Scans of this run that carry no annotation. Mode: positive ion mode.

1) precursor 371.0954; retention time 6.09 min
strong (>30%): 105.0322 163.0732
medium (5-30%): 104.9358 106.0345 107.0386 135.0803 142.0113 145.0673 151.9796 164.0756 167.9497 190.9736 190.9972 195.9789 209.0319 220.9827 239.0438 243.2208 253.0146 261.0196 297.0341 301.2913 309.0901 310.0946 312.0668 337.2786 340.0226 353.2603 353.2906 357.0207 368.1436 369.1095 369.1424 369.1889 369.2208

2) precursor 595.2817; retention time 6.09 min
strong (>30%): 177.0888 273.1668 377.1948 401.2131
medium (5-30%): 105.0314 111.0439 178.0911 179.0953 201.1086 211.0598 274.1759 354.1414 378.1979 402.2186 403.2264 427.0988 428.0898 456.0919 473.2752 505.2401 577.2954
weak (<5%): 101.0568 112.0461 121.0637 129.0494 135.0756 195.0365 195.0976 239.1329 241.0614 352.0807 401.4810 402.2821 425.1996 468.1151 561.3358

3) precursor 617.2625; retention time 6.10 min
strong (>30%): 93.0660 97.1079 105.0315 105.9259 111.0431 151.1401 171.0297 177.0920 179.0040 180.9966 222.1487 227.1489 247.0402 250.0052 314.7029 345.1191 362.1192 380.2534 402.2151 409.2626 439.2255 445.1412 445.6951 445.7496 490.1518 520.3359 558.2734 561.2980 615.2931

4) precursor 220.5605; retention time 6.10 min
strong (>30%): 105.0308 178.9978 209.0623 218.0690
medium (5-30%): 106.0359 107.0358 116.9968 147.9841 150.9822 157.0507 160.9895 161.9923 163.0717 164.0785 187.0975 191.0546 193.9884 196.0345 197.0074 200.0563 200.9729 209.0054 209.1204 210.0657 211.0584 215.0183

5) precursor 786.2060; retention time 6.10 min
strong (>30%): 444.0934 445.0968 462.1028
medium (5-30%): 105.0312 107.0358 112.0503 117.0011 139.0675 160.9900 163.0736 178.9980 180.9966 197.0072 197.0966 215.0159 256.0296 269.1964 297.1472 315.2604 320.0583 322.0623 340.0681 365.1351 381.1184 428.1132 440.1260 446.2493 448.0864 463.1035 464.1125 471.7182 524.7581 573.3022 586.3910 670.3664 755.4498

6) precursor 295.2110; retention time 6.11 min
strong (>30%): 151.1099 231.2083 277.2147 278.2161
medium (5-30%): 97.0717 105.0696 107.0821 117.0011 119.0838 121.0987 125.0923 131.0850 134.1036 135.0779 135.1156 145.0984 147.1155 149.1344 152.1127 153.0917 160.9882 161.1306 163.1477 171.1104 178.9991 179.1434 193.1181 207.1318 215.0223 217.1590 217.1940 221.1471 242.1956 249.2155 259.2008 293.0267

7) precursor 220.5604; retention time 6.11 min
strong (>30%): 105.0312 163.0729 209.0619 218.0696
medium (5-30%): 106.0342 117.0022 160.9895 179.0044 197.0108 200.0562 215.0206
weak (<5%): 127.1116 131.9856 148.9846 162.9908 164.0764 180.0056 180.9992 183.0216 191.0563 198.0115 207.0211 209.0260 210.0689 211.0627 212.9837

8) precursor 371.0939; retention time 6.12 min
strong (>30%): 105.0321 163.0731
medium (5-30%): 125.0955 164.0781 191.0092 293.0270 310.0955 312.0934 313.0509 368.1425
weak (<5%): 125.0599 148.9944 149.0575 163.0111 165.1350 176.0214 180.9984 194.9726 207.0040 209.0242 234.9986 253.0143 264.9918 294.0332 295.0152 296.0617 297.0285 309.0924 310.0330 311.0420 311.0874 355.2422

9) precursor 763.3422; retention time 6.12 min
strong (>30%): 421.2295
medium (5-30%): 146.9782 163.0712 221.0525 321.1404 365.1326 422.2333 435.0806 436.0879 437.0858 438.0864
weak (<5%): 105.0301 141.0864 160.9857 178.9970 197.0081 213.1068 223.1306 297.0889 301.0463 362.1188 366.1398 399.1089 417.0801 419.0750 421.0790 423.2251 427.0995 439.0835 589.3555 590.3406 631.3653 731.5055 735.8676 760.2286 761.2194

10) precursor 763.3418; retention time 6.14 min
strong (>30%): 421.2293 422.2338
medium (5-30%): 126.0959 163.0720 197.0112 221.0487 237.0804 255.0469 319.2042 321.1396 322.1495 365.1306 366.1427 399.1114 399.2451 400.1196 417.0704 418.2565 419.0752 420.0753 422.1323 425.0876 435.0874 437.0790 439.0941 463.0786 465.1045 476.7317 514.7545 560.1492 576.2287 592.2163 611.3343 759.2361 760.2212 761.2131

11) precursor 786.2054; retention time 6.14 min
strong (>30%): 444.0925 445.0960 462.1049
medium (5-30%): 105.0323 160.9926 161.9897 163.0711 164.0790 179.0005 189.1207 197.0095 215.0205 219.0334 225.1248 237.0406 238.0304 267.0509 323.2066 340.0659 365.1278 366.1390 399.1099 421.3810 444.1490 444.1936 446.0964 447.2470 462.2062 463.1052 464.1010 464.2773 466.1084 598.7368 602.1324 608.2266 697.8055

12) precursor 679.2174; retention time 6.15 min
strong (>30%): 337.1020 365.1340
medium (5-30%): 338.1064 366.1381
weak (<5%): 163.0740 243.0972 337.2047 338.1989 339.1111 367.1378 677.4593

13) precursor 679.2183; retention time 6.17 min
strong (>30%): 337.1036 365.1333
medium (5-30%): 338.1054 366.1349
weak (<5%): 97.1002 99.0395 150.0617 172.0402 191.1330 205.1603 221.0892 231.1246 240.1271 243.1007 281.1278 287.1568 291.1190 297.2227 314.2271 317.1131 336.1551 337.1960 339.1077 339.1874 345.2005 351.7138 352.1949 357.2124 361.2369 367.1329 386.2241 387.2406 411.1715 492.2980 538.7227 677.3851

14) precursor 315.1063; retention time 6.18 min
strong (>30%): 105.0303 149.0583
medium (5-30%): 106.0385 106.0835 111.0613 123.0780 149.0964 150.0612 151.0009 151.0611 159.0553 165.0534 165.1326 191.1784 197.1553 227.0262 229.2002 263.2358
weak (<5%): 177.0865

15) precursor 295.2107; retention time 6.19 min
strong (>30%): 241.1937 277.2148 278.2184
medium (5-30%): 95.0501 95.0855 105.0691 107.0856 119.0846 121.1009 123.0780 123.1177 125.0921 133.0989 135.0767 151.1088 153.0872 161.1322 162.1316 163.1449 167.1416 171.1144 173.1371 175.1427 177.1602 189.1255 192.9928 193.1212 211.0945 221.1623 221.1897 231.2071 232.2158 249.2151 257.2446 259.2055 276.2159

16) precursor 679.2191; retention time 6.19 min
strong (>30%): 337.1024 365.1335
medium (5-30%): 338.1022 366.1356 367.1375
weak (<5%): 93.0526 107.0070 121.1053 131.0828 133.0821 135.0787 143.0867 155.9886 194.1242 217.1603 229.1520 241.1356 263.1601 288.9215 295.7951 316.1260 319.1935 336.6947 337.1924 338.1885 339.1060 359.1577 383.2057 384.1715 385.2712 393.1826 399.1024 411.1810 515.3053 676.4374 677.2771

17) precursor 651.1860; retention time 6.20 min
strong (>30%): 337.1026
medium (5-30%): 297.2489 307.1405 338.1052 339.1075
weak (<5%): 91.0497 105.0329 107.0872 209.0112 211.0599 212.9821 213.0895 227.1235 227.1730 243.9470 269.1867 271.1671 293.1408 313.1566 319.1960 335.1701 338.7993 351.2143 355.2311 362.3108 393.1629 414.7146 417.3343 498.2047 554.4330 573.7357 580.7575 590.4714 597.4196 631.3307 648.9868

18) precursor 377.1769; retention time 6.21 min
strong (>30%): 297.2384 298.2383
medium (5-30%): 107.0749 133.1004 153.0379 153.1215 161.0979 191.1770 195.1232 199.1451 210.1222 215.1752 255.1747 297.2913 299.2477 314.0439 326.6581 326.7012 339.1984 343.1976 358.0810 375.2223 375.2602

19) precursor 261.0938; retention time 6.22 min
strong (>30%): 135.0642 141.0913 143.1034 147.1172 149.1304 207.0871 207.1358 208.9222 223.0595 227.1611 231.9051 259.0865 259.1185

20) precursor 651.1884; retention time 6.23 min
strong (>30%): 337.1021
medium (5-30%): 338.1054 339.1088 649.4506
weak (<5%): 132.0909 145.0938 163.0798 170.1159 177.1021 209.2126 217.0403 222.0748 222.9853 242.0875 257.0520 269.1411 287.1771 335.2045 336.1953 365.1353 382.9880 411.1676 413.3434 416.0561 472.6691 474.7331 479.6625 489.2283 493.8964 510.6000 609.4193 642.8528

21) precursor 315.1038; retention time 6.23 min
strong (>30%): 149.0576
medium (5-30%): 105.0318 123.0825 150.0614 151.0693 177.0915 193.0537 245.2282 263.2306 298.0357 313.1708
weak (<5%): 106.0354 121.0988 130.9668 174.0593 181.0502 218.1900 249.2076 267.1032 272.1175 277.2148 278.2147 279.2377 292.0391 299.1832

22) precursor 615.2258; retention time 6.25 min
strong (>30%): 337.1025
medium (5-30%): 105.0296 141.0913 149.0576 149.0965 156.0980 165.0841 175.1127 177.0888 190.1284 223.0358 225.1251 232.1353 233.1482 247.1530 253.9852 273.0300 275.0739 301.1432 337.2059 338.1057 339.1189 429.1715 438.3551 447.2625 453.3250 470.0318 492.7924 531.3649 569.3632 578.3790 582.2585 595.3419 600.4248 609.4194 612.4711

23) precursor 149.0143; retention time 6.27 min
strong (>30%): 105.0333 108.9884 121.0233 122.0274 126.9682 147.0304

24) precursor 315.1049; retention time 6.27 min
strong (>30%): 105.0312 149.0588
medium (5-30%): 76.9443 106.0366 109.1026 139.1122 140.1176 150.0619 158.9852 163.0722 177.0896 208.9711 218.1106 226.2151 237.7669 238.0981 252.1886 262.9763 279.2443 281.1346 282.1355 297.0737 308.7044 313.1555 313.3291

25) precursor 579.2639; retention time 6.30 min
strong (>30%): 301.1385
medium (5-30%): 113.0586 131.0828 135.0780 154.9871 164.0766 199.1479 219.1689 237.0867 268.9617 269.1345 273.2139 275.1529 281.1812 292.1987 302.1447 303.1392 337.1068 342.1598 343.2161 366.1317 371.2318 371.2931 372.2520 389.2973 421.2711 481.3185 490.1564 497.2954 503.3612 519.0626 525.3779 545.4301 561.3314 574.1359 577.3223

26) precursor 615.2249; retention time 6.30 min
strong (>30%): 337.1024
medium (5-30%): 109.0974 177.0888 294.2141 338.1077 339.1005 389.2752 577.3917 595.3875 596.4041 613.4122
weak (<5%): 116.0504 125.0934 156.1079 157.0308 169.1189 173.0874 175.1442 189.1591 197.1330 200.1227 203.1038 215.0180 221.0301 239.1545 245.1067 305.0405 305.1899 319.2231 353.1620 371.2012 403.0004 433.2668 546.3823 573.3787 612.3871

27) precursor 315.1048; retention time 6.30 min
strong (>30%): 105.0325 149.0585 150.0623
medium (5-30%): 106.0344 118.1156 123.1105 127.1497 151.0638 177.0874 233.2270 257.7090 278.2194 279.2282 280.2234 298.0631 313.2235 313.2686

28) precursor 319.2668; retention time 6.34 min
strong (>30%): 113.1314 133.0829 148.1245 148.8974 151.0921 152.0998 211.2131 213.2231 255.0668 263.0731 265.8148 280.0588 286.1941 301.2811
medium (5-30%): 127.1453 178.0929 205.0806 214.2142 246.1786 317.2059

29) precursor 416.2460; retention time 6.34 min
strong (>30%): 319.2814
medium (5-30%): 121.0616 151.0939 152.0978 163.0680 238.1625 320.2872 321.2871
weak (<5%): 127.1475 133.0826 135.0873 177.0943 201.1675 227.2450 230.0536 240.0347 241.1202 249.2138 257.2459 270.2839 271.1542 272.1535 301.2639 319.8416 336.3107 344.0822 368.3110 369.2426 382.2451 401.2273 405.1106

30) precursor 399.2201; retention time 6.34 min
strong (>30%): 151.0945 319.2815
medium (5-30%): 111.1116 117.0915 120.0901 125.0623 133.0851 152.0983 159.0754 177.0995 199.0666 240.9782 257.2444 263.0828 264.1157 291.1292 320.2842 339.2241 351.1548 379.2812 397.2911
weak (<5%): 399.2183

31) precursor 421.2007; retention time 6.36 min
strong (>30%): 341.2643
medium (5-30%): 95.0850 123.1155 137.1284 141.1149 147.0714 163.0671 192.1481 195.1255 217.1896 239.1454 245.2312 250.0745 273.0201 280.1220 284.9711 319.2861 321.3082 322.6710 333.1690 341.8105 342.2646 343.2663 352.9043 407.3265 415.2939 419.1942 419.2627
weak (<5%): 279.2225 403.3158

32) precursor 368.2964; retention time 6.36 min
strong (>30%): 106.0841 366.1366
medium (5-30%): 91.0574 99.1107 107.0863 133.1004 141.0889 141.1054 143.0011 143.0843 153.1240 173.1346 189.0388 209.1881 220.1030 243.1001 246.2254 250.1217 305.0405 307.2638 308.2596 331.2231 335.0297 339.1874 350.3008 365.0711 365.1321

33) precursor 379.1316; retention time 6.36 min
strong (>30%): 92.0561 98.9801 106.0713 186.0900 191.1413 247.1654 270.0976 279.2077 319.2303 321.3224 335.1753

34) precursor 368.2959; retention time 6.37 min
strong (>30%): 106.0839 366.1393
medium (5-30%): 88.0770 107.0887 142.0849 227.1251 235.0859 306.1527 307.2649 327.1930 346.2112 348.2066 350.3043 365.1339
weak (<5%): 121.0594 217.1926 227.0682 237.1480 275.1972 294.1391 301.1431 308.2603 328.1915

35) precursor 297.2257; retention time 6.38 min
strong (>30%): 183.1356 251.2337
medium (5-30%): 105.0683 109.0964 111.0823 113.0523 123.1156 131.0896 131.9835 135.1179 138.0566 139.1075 147.1185 153.0207 169.1570 172.0011 177.0914 184.1407 185.1327 219.1042 231.9717 239.2315 243.2038 252.2403 253.2442 257.2422 259.2529 261.2205 267.1487 275.2519 279.2326 280.2330
weak (<5%): 141.1243

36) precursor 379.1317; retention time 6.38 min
strong (>30%): 228.9505 270.7221 287.0861 291.2479 295.0434 310.0473 345.2006 355.2013 359.6968 361.2402 362.1709 377.2665

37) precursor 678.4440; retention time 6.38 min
strong (>30%): 337.1019 365.1340
medium (5-30%): 338.1028 366.1343 661.4493
weak (<5%): 111.0802 129.0648 147.1148 149.0591 156.0855 173.1293 184.0669 194.0965 195.1283 213.1621 219.1172 221.1399 229.1280 235.1424 261.1579 290.1767 291.2276 303.1406 337.0415 339.1023 349.6996 353.2142 361.2256 383.1942 423.3017 453.5451 556.3917 628.3421 634.0084 662.4520 670.9435

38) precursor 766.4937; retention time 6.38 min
strong (>30%): 118.0736 121.0638 133.0821 135.0757 147.0738 147.1100 149.0975 161.0928 163.0722 169.0931 170.0899 184.1019 186.0954 201.1563 213.0431 213.1476 247.1060 251.0407 276.1168 292.2411 315.1689 327.2108 363.2197 365.1339 403.2480 419.2424 455.3336 468.8212 515.6124 583.2566 593.2721 611.6790 637.6912 749.5100 750.5026 762.8895

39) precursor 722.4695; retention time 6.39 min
strong (>30%): 177.0903 229.1311 247.2029 282.7270 365.1344 379.1496 380.1516 661.4554 705.4753 706.4884 707.4929
medium (5-30%): 105.0662 117.0894 118.0768 135.1115 147.0811 181.0101 205.1405 219.1249 239.1208 241.1975 267.0864 291.2290 315.1689 337.1036 380.2955 381.0905 389.0229 479.0662 641.3575 683.6202 683.9321 686.4354 699.9824 703.2632 720.3697

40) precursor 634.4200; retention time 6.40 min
strong (>30%): 337.1021 617.4250 618.4273
medium (5-30%): 105.0683 113.0586 119.0531 121.0638 131.0828 133.0843 147.0497 147.0774 149.0625 149.0953 177.1391 209.1522 215.0881 221.1334 247.2015 273.2206 277.1055 277.1750 291.2310 295.1425 303.1130 320.2293 336.2624 339.1051 339.1535 399.0709 418.3180 463.1177 492.2805 511.3596 579.0869 619.4330 622.8523

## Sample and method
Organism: Homo sapiens
Acquired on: maXis
Material: skin swab
Dataset: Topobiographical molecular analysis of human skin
